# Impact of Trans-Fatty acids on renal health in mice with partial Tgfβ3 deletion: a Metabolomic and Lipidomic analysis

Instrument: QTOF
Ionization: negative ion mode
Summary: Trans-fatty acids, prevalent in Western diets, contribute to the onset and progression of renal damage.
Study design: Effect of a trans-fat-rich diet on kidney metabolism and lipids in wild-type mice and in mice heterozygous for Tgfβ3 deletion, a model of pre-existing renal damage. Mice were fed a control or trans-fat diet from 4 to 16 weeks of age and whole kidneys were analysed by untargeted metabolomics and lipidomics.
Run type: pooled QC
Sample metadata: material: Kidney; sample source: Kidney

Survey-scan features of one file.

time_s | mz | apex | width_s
1564 | 995.939 | 1.9e3 | 432
1564 | 660.820 | 1.2e3 | 361
1564 | 162.933 | 1.2e3 | 162
1564 | 624.799 | 1.1e3 | 19
1564 | 371.901 | 9.9e2 | 127
1565 | 344.863 | 1.2e3 | 95
1565 | 604.800 | 1.0e3 | 46
1565 | 250.941 | 9.9e2 | 32
1566 | 276.898 | 1.3e3 | 41
1567 | 166.866 | 1.3e3 | 293
1567 | 573.790 | 1.3e3 | 706
1569 | 236.947 | 1.1e3 | 36
1572 | 188.933 | 2.2e3 | 70
1572 | 375.951 | 1.3e3 | 18
1572 | 144.870 | 1.0e3 | 15
1573 | 254.935 | 1.8e3 | 14
1573 | 349.904 | 9.7e2 | 23
1574 | 137.873 | 1.4e3 | 61
1574 | 508.874 | 1.2e3 | 245
1574 | 148.954 | 1.1e3 | 13
1574 | 57.961 | 1.0e3 | 42
1574 | 256.933 | 1.0e3 | 11
1574 | 355.029 | 1.0e3 | 11
1574 | 113.941 | 1.0e3 | 19
1574 | 303.912 | 9.9e2 | 12
1575 | 521.775 | 1.6e3 | 441
1575 | 328.956 | 1.2e3 | 19
1575 | 459.001 | 1.2e3 | 21
1575 | 480.879 | 9.7e2 | 90
1576 | 124.934 | 1.2e3 | 46
1577 | 89.918 | 1.0e3 | 57
1577 | 367.902 | 9.6e2 | 49
1578 | 178.951 | 1.6e3 | 397
1578 | 305.914 | 1.2e3 | 61
1579 | 439.890 | 1.0e3 | 22
1580 | 61.989 | 1.2e3 | 163
1581 | 800.955 | 1.5e3 | 494
1581 | 121.029 | 1.4e3 | 171
1581 | 164.837 | 1.1e3 | 130
1582 | 539.896 | 1.1e3 | 229
